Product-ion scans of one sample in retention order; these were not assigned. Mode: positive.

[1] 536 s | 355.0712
| Ion m/z | Intensity |
| --- | --- |
| 70.0660 | 100 |
| 73.0476 | 23 |
| 86.0972 | 31 |
| 91.0581 | 35 |
| 207.0697 | 27 |
| 225.0801 | 49 |
| 229.1553 | 18 |
| 251.0964 | 7 |
| 285.0104 | 35 |
| 355.0705 | 21 |

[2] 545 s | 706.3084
| Ion m/z | Intensity |
| --- | --- |
| 70.0659 | 43 |
| 331.1616 | 18 |
| 364.1185 | 57 |
| 381.1452 | 10 |
| 428.2154 | 37 |
| 478.1628 | 18 |
| 478.1963 | 9 |
| 591.2830 | 17 |
| 593.2270 | 9 |
| 706.3095 | 100 |

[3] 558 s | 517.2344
| Ion m/z | Intensity |
| --- | --- |
| 56.0504 | 6 |
| 70.0660 | 61 |
| 86.0971 | 3 |
| 104.0535 | 33 |
| 183.1501 | 6 |
| 229.1554 | 100 |
| 271.0745 | 3 |
| 360.1962 | 5 |

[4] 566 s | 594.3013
| Ion m/z | Intensity |
| --- | --- |
| 70.0660 | 24 |
| 72.0816 | 4 |
| 120.0812 | 4 |
| 235.1079 | 7 |
| 237.1218 | 9 |
| 334.1748 | 32 |
| 382.1743 | 5 |
| 435.2374 | 6 |
| 463.2575 | 7 |
| 481.2436 | 100 |

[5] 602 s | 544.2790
| Ion m/z | Intensity |
| --- | --- |
| 70.0660 | 100 |
| 72.0817 | 5 |
| 86.0972 | 9 |
| 183.1499 | 25 |
| 197.1290 | 5 |
| 238.1188 | 5 |
| 263.1395 | 5 |
| 266.1143 | 22 |
| 351.2036 | 33 |
| 361.1950 | 5 |

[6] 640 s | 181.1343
| Ion m/z | Intensity |
| --- | --- |
| 97.0767 | 4 |
| 98.9760 | 97 |
| 116.9865 | 67 |
| 134.9592 | 5 |
| 134.9969 | 34 |
| 149.0125 | 7 |
| 149.0239 | 7 |
| 152.0948 | 19 |
| 153.1390 | 4 |
| 181.1341 | 100 |

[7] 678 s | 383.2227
| Ion m/z | Intensity |
| --- | --- |
| 67.0551 | 51 |
| 81.0707 | 49 |
| 91.0549 | 49 |
| 95.0862 | 50 |
| 105.0705 | 43 |
| 117.0704 | 57 |
| 129.0703 | 43 |
| 131.0859 | 51 |
| 137.0965 | 46 |
| 383.2227 | 100 |

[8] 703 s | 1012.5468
| Ion m/z | Intensity |
| --- | --- |
| 210.1783 | 6 |
| 304.1658 | 6 |
| 340.1555 | 8 |
| 647.4629 | 7 |
| 651.9620 | 7 |
| 787.4505 | 29 |
| 884.0770 | 8 |
| 968.4259 | 10 |
| 968.5159 | 56 |
| 1012.5519 | 100 |

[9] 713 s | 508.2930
| Ion m/z | Intensity |
| --- | --- |
| 70.0660 | 20 |
| 86.0968 | 2 |
| 236.1186 | 2 |
| 252.1501 | 100 |
| 259.1866 | 2 |
| 365.2340 | 38 |
| 393.2282 | 14 |
| 411.2405 | 11 |
| 475.4731 | 2 |
| 508.2928 | 61 |

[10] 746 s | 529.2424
| Ion m/z | Intensity |
| --- | --- |
| 70.0661 | 29 |
| 111.0285 | 4 |
| 117.8357 | 4 |
| 162.8181 | 5 |
| 185.1260 | 4 |
| 188.9879 | 4 |
| 235.1310 | 48 |
| 425.2310 | 100 |
| 462.6520 | 5 |
| 483.1918 | 4 |

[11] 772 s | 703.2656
| Ion m/z | Intensity |
| --- | --- |
| 217.0023 | 12 |
| 225.0800 | 14 |
| 247.0656 | 13 |
| 259.0133 | 23 |
| 379.1579 | 34 |
| 405.1752 | 23 |
| 423.1861 | 73 |
| 439.1807 | 100 |
| 483.2070 | 35 |
| 603.2477 | 14 |

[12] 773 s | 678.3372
| Ion m/z | Intensity |
| --- | --- |
| 70.0660 | 43 |
| 116.0714 | 20 |
| 183.1498 | 69 |
| 211.1447 | 55 |
| 258.0628 | 46 |
| 325.1415 | 100 |
| 326.2088 | 22 |
| 353.1358 | 20 |
| 450.1891 | 4 |
| 608.8804 | 3 |

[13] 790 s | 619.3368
| Ion m/z | Intensity |
| --- | --- |
| 204.1000 | 2 |
| 275.1523 | 2 |
| 314.1736 | 27 |
| 328.1528 | 22 |
| 356.9100 | 2 |
| 396.2140 | 2 |
| 404.7308 | 2 |
| 433.3883 | 2 |
| 455.2542 | 3 |
| 619.3375 | 100 |

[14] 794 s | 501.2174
| Ion m/z | Intensity |
| --- | --- |
| 169.0177 | 28 |
| 187.0284 | 47 |
| 207.0699 | 33 |
| 225.0804 | 61 |
| 301.1118 | 49 |
| 319.1225 | 83 |
| 345.1382 | 100 |
| 363.1487 | 22 |
| 397.1704 | 17 |
| 423.1853 | 18 |

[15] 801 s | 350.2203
| Ion m/z | Intensity |
| --- | --- |
| 105.0706 | 10 |
| 129.0704 | 11 |
| 130.0738 | 10 |
| 170.1047 | 11 |
| 182.1046 | 11 |
| 210.1364 | 13 |
| 238.1678 | 15 |
| 239.1756 | 19 |
| 332.2095 | 10 |
| 350.2205 | 100 |

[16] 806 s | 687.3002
| Ion m/z | Intensity |
| --- | --- |
| 52.9882 | 4 |
| 70.0661 | 4 |
| 194.2195 | 4 |
| 303.0695 | 36 |
| 330.1340 | 5 |
| 370.3881 | 4 |
| 407.2198 | 29 |
| 409.2361 | 15 |
| 555.9280 | 4 |
| 687.3015 | 100 |

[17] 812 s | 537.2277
| Ion m/z | Intensity |
| --- | --- |
| 70.0660 | 5 |
| 119.0866 | 4 |
| 143.8371 | 3 |
| 363.1937 | 42 |
| 368.3846 | 3 |
| 389.2101 | 13 |
| 433.2167 | 100 |
| 462.3522 | 3 |
| 475.2260 | 3 |
| 519.2179 | 6 |

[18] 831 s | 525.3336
| Ion m/z | Intensity |
| --- | --- |
| 70.0660 | 38 |
| 142.0867 | 27 |
| 184.1336 | 8 |
| 194.0820 | 8 |
| 211.1490 | 7 |
| 253.1592 | 23 |
| 363.1935 | 8 |
| 384.2542 | 7 |
| 407.2206 | 100 |
| 525.3344 | 7 |

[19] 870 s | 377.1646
| Ion m/z | Intensity |
| --- | --- |
| 317.1426 | 13 |
| 335.1537 | 100 |
| 353.1646 | 19 |
| 377.1642 | 5 |

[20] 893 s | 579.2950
| Ion m/z | Intensity |
| --- | --- |
| 70.0660 | 12 |
| 136.1126 | 3 |
| 145.1020 | 2 |
| 164.1074 | 3 |
| 169.1014 | 3 |
| 182.1183 | 2 |
| 196.1337 | 13 |
| 225.1640 | 2 |
| 253.1593 | 9 |
| 301.1418 | 100 |

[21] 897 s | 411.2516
| Ion m/z | Intensity |
| --- | --- |
| 91.0550 | 100 |
| 131.0388 | 4 |
| 197.0126 | 4 |
| 235.0648 | 15 |
| 253.0755 | 54 |
| 271.0865 | 17 |
| 279.0549 | 32 |
| 297.0654 | 53 |
| 313.0388 | 5 |
| 411.2519 | 99 |

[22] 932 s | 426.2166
| Ion m/z | Intensity |
| --- | --- |
| 142.0180 | 33 |
| 160.0283 | 15 |
| 166.0183 | 14 |
| 184.0286 | 100 |
| 202.0393 | 62 |
| 204.0184 | 37 |
| 222.0292 | 17 |
| 246.0291 | 20 |
| 285.2433 | 40 |
| 426.2168 | 52 |

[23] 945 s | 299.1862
| Ion m/z | Intensity |
| --- | --- |
| 135.0295 | 8 |
| 151.0246 | 27 |
| 153.0402 | 42 |
| 167.0195 | 43 |
| 169.0352 | 75 |
| 185.0301 | 83 |
| 217.1079 | 7 |
| 235.1186 | 100 |
| 251.1135 | 18 |
| 299.1859 | 9 |

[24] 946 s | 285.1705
| Ion m/z | Intensity |
| --- | --- |
| 137.0089 | 8 |
| 153.0038 | 35 |
| 155.0194 | 20 |
| 171.0145 | 100 |
| 219.0872 | 7 |
| 221.1030 | 11 |
| 237.0979 | 42 |
| 285.1700 | 2 |

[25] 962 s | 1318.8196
| Ion m/z | Intensity |
| --- | --- |
| 155.0108 | 5 |
| 216.0635 | 3 |
| 268.2642 | 7 |
| 299.2588 | 100 |
| 300.2628 | 2 |
| 379.2246 | 7 |
| 422.2678 | 33 |
| 440.2785 | 91 |

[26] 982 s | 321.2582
| Ion m/z | Intensity |
| --- | --- |
| 121.1019 | 8 |
| 185.1329 | 9 |
| 202.2021 | 7 |
| 202.2122 | 7 |
| 225.1648 | 12 |
| 226.8157 | 7 |
| 242.2744 | 7 |
| 255.7961 | 7 |
| 265.1961 | 8 |
| 321.2586 | 100 |

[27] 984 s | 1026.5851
| Ion m/z | Intensity |
| --- | --- |
| 81.0705 | 7 |
| 95.0863 | 3 |
| 109.1015 | 4 |
| 121.1018 | 3 |
| 155.0859 | 3 |
| 261.9499 | 3 |
| 325.2745 | 100 |
| 448.2827 | 14 |
| 460.0310 | 3 |
| 466.2950 | 14 |

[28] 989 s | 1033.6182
| Ion m/z | Intensity |
| --- | --- |
| 365.2513 | 3 |
| 434.2747 | 9 |
| 495.2977 | 3 |
| 577.3351 | 11 |
| 602.3664 | 9 |
| 664.3666 | 23 |
| 689.4863 | 3 |
| 946.5858 | 11 |
| 1015.6082 | 3 |
| 1033.6173 | 100 |

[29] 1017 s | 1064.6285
| Ion m/z | Intensity |
| --- | --- |
| 320.2309 | 3 |
| 391.2679 | 14 |
| 481.2650 | 11 |
| 539.0844 | 3 |
| 594.3484 | 6 |
| 707.4333 | 5 |
| 722.4497 | 4 |
| 951.5389 | 4 |
| 969.7041 | 3 |
| 1064.6226 | 100 |

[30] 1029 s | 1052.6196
| Ion m/z | Intensity |
| --- | --- |
| 365.2548 | 6 |
| 367.1316 | 7 |
| 369.1413 | 7 |
| 498.2679 | 10 |
| 670.4550 | 8 |
| 707.0418 | 5 |
| 710.4450 | 26 |
| 788.7283 | 6 |
| 1034.6139 | 28 |
| 1052.6268 | 100 |

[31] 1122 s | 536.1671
| Ion m/z | Intensity |
| --- | --- |
| 73.0477 | 8 |
| 91.0581 | 11 |
| 149.0454 | 18 |
| 167.0561 | 28 |
| 239.0956 | 8 |
| 281.0518 | 13 |
| 299.0624 | 100 |
| 344.9774 | 18 |
| 359.0286 | 9 |
| 415.0372 | 14 |

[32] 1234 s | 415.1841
| Ion m/z | Intensity |
| --- | --- |
| 351.1283 | 10 |
| 369.1414 | 21 |
| 387.1523 | 100 |
| 405.1628 | 45 |

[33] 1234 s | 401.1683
| Ion m/z | Intensity |
| --- | --- |
| 57.9696 | 3 |
| 59.0253 | 4 |
| 74.9165 | 3 |
| 148.1483 | 3 |
| 195.7918 | 4 |
| 284.7344 | 4 |
| 304.7689 | 4 |
| 369.1409 | 16 |
| 387.1525 | 100 |
| 391.1834 | 8 |

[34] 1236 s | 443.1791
| Ion m/z | Intensity |
| --- | --- |
| 351.1297 | 8 |
| 369.1408 | 17 |
| 387.1522 | 100 |
| 401.1668 | 2 |
| 405.1632 | 43 |
| 415.1834 | 5 |

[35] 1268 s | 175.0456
| Ion m/z | Intensity |
| --- | --- |
| 98.9760 | 8 |
| 101.0090 | 21 |
| 119.0195 | 100 |
| 124.9394 | 12 |
| 132.9587 | 74 |
| 137.0298 | 23 |
| 146.9747 | 18 |
| 150.9692 | 88 |
| 161.0107 | 9 |
| 161.0298 | 14 |

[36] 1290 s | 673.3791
| Ion m/z | Intensity |
| --- | --- |
| 70.0661 | 11 |
| 72.0816 | 8 |
| 79.0116 | 5 |
| 211.1314 | 6 |
| 295.1090 | 6 |
| 315.1054 | 21 |
| 381.2621 | 30 |
| 527.3193 | 9 |
| 531.1418 | 6 |
| 673.3783 | 100 |

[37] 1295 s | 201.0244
| Ion m/z | Intensity |
| --- | --- |
| 86.0973 | 3 |
| 126.9874 | 2 |
| 130.9823 | 7 |
| 144.9979 | 100 |
| 164.9530 | 2 |
| 168.9982 | 19 |
| 187.0086 | 98 |

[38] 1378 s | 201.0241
| Ion m/z | Intensity |
| --- | --- |
| 116.9669 | 2 |
| 126.9873 | 3 |
| 130.9822 | 9 |
| 144.9979 | 100 |
| 158.9638 | 2 |
| 158.9774 | 2 |
| 168.9979 | 21 |
| 187.0086 | 89 |

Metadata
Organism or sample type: Bacillus amyloliquefaciens
Mass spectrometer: Q Exactive
Preparation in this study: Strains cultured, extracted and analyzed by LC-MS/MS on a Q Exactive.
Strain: GZYCT-4
Title: Tiny Earth JGI strains Batch 1
